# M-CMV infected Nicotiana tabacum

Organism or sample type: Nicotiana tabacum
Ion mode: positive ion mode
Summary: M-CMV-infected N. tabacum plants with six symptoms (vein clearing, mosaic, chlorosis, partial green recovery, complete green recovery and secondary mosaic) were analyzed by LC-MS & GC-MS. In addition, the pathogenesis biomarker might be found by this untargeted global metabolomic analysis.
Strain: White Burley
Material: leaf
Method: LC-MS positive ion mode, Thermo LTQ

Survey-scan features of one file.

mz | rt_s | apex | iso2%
461.6 | 291 | 2.0e4 | -
500.4 | 291 | 1.6e4 | -
910.8 | 291 | 1.6e4 | -
670.1 | 291 | 1.4e4 | -
637.0 | 291 | 1.4e4 | -
691.6 | 291 | 5.2e4 | -
268.2 | 291 | 2.0e4 | -
107.0 | 291 | 1.5e4 | -
649.2 | 291 | 1.3e4 | -
588.3 | 292 | 3.1e4 | -
464.2 | 292 | 2.9e4 | -
593.5 | 292 | 2.4e4 | -
892.5 | 292 | 2.0e4 | -
119.0 | 292 | 1.7e4 | -
162.1 | 292 | 1.5e4 | -
339.4 | 292 | 1.4e4 | -
686.1 | 292 | 3.5e4 | -
342.2 | 292 | 2.7e4 | -
522.2 | 292 | 2.1e4 | -
792.5 | 292 | 1.5e4 | -
450.3 | 293 | 7.3e4 | -
502.2 | 293 | 5.4e4 | -
455.3 | 293 | 4.5e4 | -
296.0 | 293 | 3.8e4 | -
541.3 | 293 | 3.7e4 | -
235.1 | 293 | 3.1e4 | -
363.4 | 293 | 2.8e4 | -
114.0 | 293 | 2.5e4 | -
531.6 | 293 | 2.4e4 | -
173.1 | 293 | 2.4e4 | -
358.3 | 293 | 2.4e4 | -
189.1 | 293 | 2.0e4 | -
459.5 | 293 | 1.7e4 | -
518.8 | 293 | 1.7e4 | -
298.3 | 293 | 1.4e4 | -
854.1 | 293 | 1.3e4 | -
473.3 | 293 | 1.3e4 | -
788.4 | 293 | 6.0e4 | -
250.3 | 293 | 5.6e4 | -
445.2 | 293 | 5.2e4 | -
927.9 | 293 | 3.2e4 | -
823.2 | 293 | 2.4e4 | -
122.2 | 293 | 2.3e4 | -
525.5 | 293 | 2.3e4 | -
902.4 | 293 | 2.1e4 | -
124.9 | 293 | 1.8e4 | -
537.3 | 293 | 1.8e4 | -
299.3 | 293 | 1.8e4 | -
414.4 | 293 | 1.7e4 | -
521.4 | 293 | 1.6e4 | -
565.4 | 293 | 1.4e4 | -
100.0 | 293 | 1.4e4 | -
440.4 | 293 | 1.8e4 | -
436.3 | 293 | 1.6e4 | -
649.7 | 293 | 1.3e4 | -
881.5 | 294 | 2.8e4 | -
733.7 | 294 | 1.6e4 | -
82.4 | 294 | 1.5e4 | -
332.3 | 294 | 1.4e4 | -
515.8 | 294 | 1.3e4 | -
576.2 | 294 | 3.6e4 | -
581.5 | 294 | 2.9e4 | -
726.3 | 294 | 2.8e4 | -
731.5 | 294 | 2.7e4 | -
834.8 | 294 | 2.1e4 | -
584.6 | 294 | 1.5e4 | -
578.3 | 294 | 1.4e4 | -
377.4 | 295 | 6.8e4 | -
542.3 | 295 | 3.0e4 | -
319.3 | 295 | 2.1e4 | -
322.2 | 295 | 5.2e4 | -
531.6 | 295 | 3.6e4 | -
523.4 | 295 | 3.3e4 | -
569.5 | 295 | 2.1e4 | -
137.0 | 295 | 2.0e4 | -
844.5 | 295 | 1.8e4 | -
668.3 | 295 | 1.6e4 | -
337.5 | 295 | 1.5e4 | -
533.0 | 295 | 1.4e4 | -
223.2 | 296 | 6.9e4 | -
245.3 | 296 | 2.8e4 | -
408.3 | 296 | 2.5e4 | -
617.6 | 296 | 2.0e4 | -
224.1 | 296 | 1.9e4 | -
669.7 | 296 | 1.8e4 | -
667.3 | 296 | 1.5e4 | -
507.4 | 296 | 6.5e4 | -
642.6 | 296 | 3.4e4 | -
620.1 | 296 | 3.4e4 | -
506.6 | 296 | 3.3e4 | -
407.7 | 296 | 1.9e4 | -
495.4 | 296 | 1.6e4 | -
821.3 | 296 | 1.5e4 | -
790.5 | 296 | 6.4e4 | -
762.3 | 296 | 6.0e4 | -
718.4 | 296 | 1.8e4 | -
487.3 | 296 | 1.5e4 | -
320.3 | 296 | 1.4e4 | -
276.1 | 296 | 1.4e4 | -
845.6 | 296 | 1.3e4 | -
313.2 | 297 | 6.1e4 | -
602.2 | 297 | 4.7e4 | -
778.6 | 297 | 4.4e4 | -
789.7 | 297 | 4.4e4 | -
418.3 | 297 | 3.7e4 | -
684.6 | 297 | 3.3e4 | -
607.4 | 297 | 3.0e4 | -
503.4 | 297 | 2.6e4 | -
733.4 | 297 | 2.4e4 | -
461.5 | 297 | 2.3e4 | -
690.6 | 297 | 2.1e4 | -
423.4 | 297 | 1.9e4 | -
729.5 | 297 | 1.8e4 | -
894.3 | 297 | 1.7e4 | -
537.2 | 297 | 1.6e4 | -
730.5 | 297 | 1.5e4 | -
416.3 | 297 | 1.5e4 | -
486.3 | 297 | 1.5e4 | -
629.4 | 297 | 1.4e4 | -
386.3 | 297 | 1.3e4 | -
295.4 | 297 | 7.1e4 | -
403.5 | 297 | 6.9e4 | -
313.4 | 297 | 4.0e4 | -
375.4 | 297 | 3.8e4 | -
286.4 | 297 | 3.5e4 | -
308.3 | 297 | 3.1e4 | -
588.3 | 297 | 3.0e4 | -
689.7 | 297 | 2.8e4 | -
609.7 | 297 | 2.7e4 | -
373.3 | 297 | 2.6e4 | -
446.3 | 297 | 2.6e4 | -
705.4 | 297 | 2.6e4 | -
420.5 | 297 | 2.2e4 | -
725.2 | 297 | 2.2e4 | -
611.2 | 297 | 2.1e4 | -
854.5 | 297 | 2.0e4 | -
577.2 | 297 | 2.0e4 | -
771.4 | 297 | 1.9e4 | -
594.5 | 297 | 1.6e4 | -
468.3 | 297 | 1.6e4 | -
907.6 | 297 | 1.5e4 | -
513.5 | 297 | 1.5e4 | -
383.5 | 297 | 1.5e4 | -
715.6 | 297 | 1.4e4 | -
454.5 | 297 | 1.4e4 | -
439.3 | 297 | 1.3e4 | -
686.4 | 298 | 7.2e4 | -
762.9 | 298 | 6.7e4 | -
691.6 | 298 | 5.9e4 | 22
739.7 | 298 | 5.7e4 | -
734.3 | 298 | 4.0e4 | -
247.3 | 298 | 3.1e4 | -
160.2 | 298 | 2.7e4 | -
653.6 | 298 | 2.3e4 | -
470.3 | 298 | 2.1e4 | -
449.4 | 298 | 2.0e4 | -
589.3 | 298 | 1.9e4 | -
475.4 | 298 | 1.8e4 | -
698.4 | 298 | 1.8e4 | -
542.4 | 298 | 1.7e4 | -
655.6 | 298 | 1.7e4 | -
647.5 | 298 | 1.7e4 | -
870.5 | 298 | 1.6e4 | -
493.4 | 298 | 1.5e4 | -
162.1 | 298 | 1.5e4 | -
415.3 | 298 | 1.3e4 | -
547.5 | 298 | 6.0e4 | 26
542.0 | 298 | 5.0e4 | -
401.4 | 298 | 4.5e4 | -
838.5 | 298 | 2.1e4 | -
277.3 | 298 | 1.9e4 | -
172.2 | 298 | 1.8e4 | -
648.2 | 298 | 1.8e4 | -
712.8 | 298 | 1.7e4 | -
736.3 | 298 | 1.5e4 | -
380.4 | 298 | 1.4e4 | -
440.7 | 298 | 1.4e4 | -
509.4 | 299 | 4.0e4 | -
396.2 | 299 | 3.2e4 | -
810.6 | 299 | 1.8e4 | -
713.6 | 299 | 1.6e4 | -
879.9 | 299 | 1.5e4 | -
613.4 | 299 | 1.5e4 | -
537.6 | 299 | 1.4e4 | -
525.4 | 299 | 4.1e4 | -
925.3 | 299 | 3.7e4 | -
583.6 | 299 | 2.4e4 | -
538.3 | 299 | 2.3e4 | -
521.3 | 299 | 2.3e4 | -
92.3 | 299 | 2.1e4 | -
501.4 | 299 | 1.8e4 | -
471.4 | 299 | 1.8e4 | -
337.3 | 299 | 1.8e4 | -
645.4 | 299 | 1.7e4 | -
536.4 | 299 | 1.7e4 | -
903.4 | 299 | 1.5e4 | -
539.3 | 299 | 1.4e4 | -
309.3 | 300 | 6.6e4 | -
564.2 | 300 | 2.8e4 | -
508.5 | 300 | 2.6e4 | -
465.6 | 300 | 2.6e4 | -
569.6 | 300 | 2.6e4 | -
443.4 | 300 | 2.2e4 | -
570.5 | 300 | 2.0e4 | -
435.4 | 300 | 1.6e4 | -
792.5 | 300 | 1.4e4 | -
346.4 | 300 | 6.3e4 | -
312.1 | 300 | 5.5e4 | -
235.1 | 300 | 5.1e4 | -
342.2 | 300 | 4.1e4 | -
599.5 | 300 | 2.6e4 | -
887.8 | 300 | 2.5e4 | -
617.4 | 300 | 2.3e4 | -
364.3 | 300 | 2.1e4 | -
618.4 | 300 | 1.8e4 | -
257.2 | 300 | 1.4e4 | -
183.1 | 301 | 6.1e4 | -
612.2 | 301 | 3.1e4 | -
324.2 | 301 | 2.6e4 | -
865.3 | 301 | 2.2e4 | -
268.2 | 301 | 1.9e4 | -
242.3 | 301 | 1.8e4 | -
975.5 | 301 | 1.8e4 | -
485.2 | 301 | 1.6e4 | -
524.5 | 301 | 1.6e4 | -
519.4 | 301 | 1.5e4 | -
610.2 | 301 | 1.5e4 | -
399.4 | 301 | 1.5e4 | -
387.6 | 301 | 4.9e4 | -
456.2 | 301 | 4.5e4 | -
331.3 | 301 | 4.3e4 | -
322.1 | 301 | 3.5e4 | -
457.3 | 301 | 3.0e4 | -
300.3 | 301 | 2.9e4 | -
791.5 | 301 | 2.8e4 | -
461.4 | 301 | 2.6e4 | -
237.2 | 301 | 2.6e4 | -
599.2 | 301 | 2.3e4 | -
417.4 | 301 | 1.9e4 | -
802.2 | 301 | 1.7e4 | -
580.4 | 301 | 1.5e4 | -
552.5 | 301 | 1.4e4 | -
266.1 | 301 | 6.5e4 | -
271.3 | 301 | 4.3e4 | -
520.3 | 301 | 2.3e4 | -
412.4 | 301 | 2.2e4 | -
623.5 | 301 | 1.8e4 | -
814.6 | 301 | 1.8e4 | -
652.6 | 301 | 1.8e4 | -
902.8 | 301 | 1.7e4 | -
430.5 | 301 | 1.5e4 | -
815.7 | 302 | 4.6e4 | -
94.2 | 302 | 3.7e4 | -
812.7 | 302 | 3.2e4 | -
249.2 | 302 | 2.6e4 | -
466.2 | 302 | 2.1e4 | -
857.9 | 302 | 1.9e4 | -
326.2 | 302 | 1.8e4 | -
282.2 | 302 | 1.7e4 | -
600.6 | 302 | 1.5e4 | -
564.4 | 302 | 1.5e4 | -
232.1 | 302 | 2.8e4 | -
721.6 | 302 | 1.3e4 | -
548.1 | 303 | 6.8e4 | -
553.6 | 303 | 6.3e4 | -
669.5 | 303 | 3.5e4 | -
664.2 | 303 | 3.2e4 | -
251.3 | 303 | 3.2e4 | -
264.1 | 303 | 1.8e4 | -
832.7 | 303 | 1.8e4 | -
693.5 | 303 | 1.7e4 | -
610.5 | 303 | 1.7e4 | -
272.3 | 303 | 6.4e4 | -
318.4 | 303 | 5.7e4 | -
706.3 | 303 | 4.2e4 | -
483.4 | 303 | 4.2e4 | -
365.4 | 303 | 3.2e4 | -
314.3 | 303 | 3.0e4 | -
711.5 | 303 | 2.3e4 | -
686.1 | 303 | 2.1e4 | -
551.5 | 303 | 1.8e4 | -
809.8 | 303 | 1.7e4 | -
402.2 | 304 | 6.4e4 | -
360.2 | 304 | 5.6e4 | -
349.4 | 304 | 5.0e4 | -
478.4 | 304 | 4.6e4 | -
309.3 | 304 | 3.6e4 | -
421.3 | 304 | 3.0e4 | -
637.9 | 304 | 3.0e4 | -
643.3 | 304 | 2.9e4 | -
376.2 | 304 | 2.6e4 | -
646.4 | 304 | 1.9e4 | -
813.6 | 304 | 1.7e4 | -
372.3 | 304 | 1.5e4 | -
407.4 | 304 | 6.8e4 | -
432.0 | 304 | 5.8e4 | -
643.6 | 304 | 5.6e4 | -
285.5 | 304 | 4.4e4 | -
639.4 | 304 | 4.1e4 | -
374.4 | 304 | 3.1e4 | -
645.4 | 304 | 2.8e4 | -
480.5 | 304 | 2.7e4 | -
638.4 | 304 | 2.6e4 | -
616.4 | 304 | 2.0e4 | -
293.3 | 304 | 2.0e4 | -
634.4 | 304 | 2.0e4 | -
336.4 | 304 | 1.9e4 | -
467.3 | 304 | 1.8e4 | -
797.6 | 304 | 1.5e4 | -
928.1 | 304 | 1.4e4 | -
457.8 | 304 | 4.9e4 | -
413.4 | 304 | 2.5e4 | -
122.9 | 304 | 2.5e4 | -
621.5 | 304 | 2.4e4 | -
193.0 | 304 | 2.3e4 | -
307.3 | 304 | 2.2e4 | -
615.6 | 304 | 2.2e4 | -
459.3 | 304 | 2.1e4 | -
902.1 | 304 | 2.0e4 | -
635.6 | 304 | 1.9e4 | -
999.6 | 304 | 1.6e4 | -
610.0 | 304 | 1.6e4 | -
270.2 | 304 | 1.6e4 | -
445.5 | 304 | 1.5e4 | -
481.3 | 304 | 1.4e4 | -
317.4 | 305 | 5.0e4 | -
213.2 | 305 | 3.4e4 | -
886.8 | 305 | 3.3e4 | -
286.4 | 305 | 3.0e4 | -
297.2 | 305 | 2.9e4 | -
404.3 | 305 | 2.6e4 | -
878.6 | 305 | 2.4e4 | -
603.6 | 305 | 2.3e4 | -
708.6 | 305 | 2.2e4 | -
384.3 | 305 | 2.1e4 | -
545.8 | 305 | 2.1e4 | -
839.5 | 305 | 1.9e4 | -
255.3 | 305 | 1.9e4 | -
471.4 | 305 | 1.8e4 | -
352.3 | 305 | 1.7e4 | -
522.4 | 305 | 1.6e4 | -
451.4 | 305 | 1.5e4 | -
876.9 | 305 | 1.3e4 | -
295.3 | 305 | 6.2e4 | -
250.1 | 305 | 3.7e4 | -
397.2 | 305 | 3.3e4 | -
357.5 | 305 | 2.9e4 | -
880.0 | 305 | 2.9e4 | -
687.3 | 305 | 2.1e4 | -
929.3 | 305 | 2.0e4 | -
281.2 | 305 | 1.8e4 | -
810.7 | 305 | 1.8e4 | -
238.1 | 305 | 1.8e4 | -
261.3 | 305 | 1.6e4 | -
659.4 | 306 | 6.8e4 | -
840.7 | 306 | 2.5e4 | -
884.8 | 306 | 1.5e4 | -
369.4 | 306 | 1.5e4 | -
320.1 | 306 | 4.4e4 | -
710.2 | 306 | 3.1e4 | -
243.3 | 306 | 2.7e4 | -
380.4 | 306 | 2.2e4 | -
258.2 | 306 | 2.1e4 | -
655.6 | 306 | 1.9e4 | -
539.6 | 306 | 1.5e4 | -
212.2 | 306 | 1.5e4 | -
292.2 | 306 | 1.4e4 | -
509.5 | 307 | 4.5e4 | -
527.6 | 307 | 2.8e4 | -
709.6 | 307 | 2.4e4 | -
504.2 | 307 | 2.3e4 | -
718.1 | 307 | 2.0e4 | -
733.8 | 307 | 1.9e4 | -
739.4 | 307 | 1.8e4 | -
221.2 | 307 | 1.7e4 | -
567.5 | 307 | 1.6e4 | -
607.6 | 307 | 1.5e4 | -
315.1 | 307 | 4.9e4 | -
909.0 | 307 | 3.2e4 | -
614.6 | 307 | 2.5e4 | -
656.7 | 307 | 2.3e4 | -
882.5 | 307 | 1.6e4 | -
686.7 | 307 | 1.4e4 | -
804.0 | 307 | 1.4e4 | -
436.2 | 307 | 7.7e4 | -
650.2 | 307 | 6.6e4 | -
441.4 | 307 | 5.7e4 | -
254.2 | 307 | 3.1e4 | -
945.7 | 307 | 2.7e4 | -
649.4 | 307 | 2.3e4 | -
901.9 | 307 | 2.2e4 | -
750.8 | 308 | 7.8e4 | -
745.4 | 308 | 7.0e4 | -
502.3 | 308 | 4.1e4 | -
855.0 | 308 | 3.8e4 | -
358.5 | 308 | 3.3e4 | -
846.4 | 308 | 2.3e4 | -
774.8 | 308 | 1.8e4 | -
524.2 | 308 | 1.7e4 | -
412.9 | 308 | 1.6e4 | -
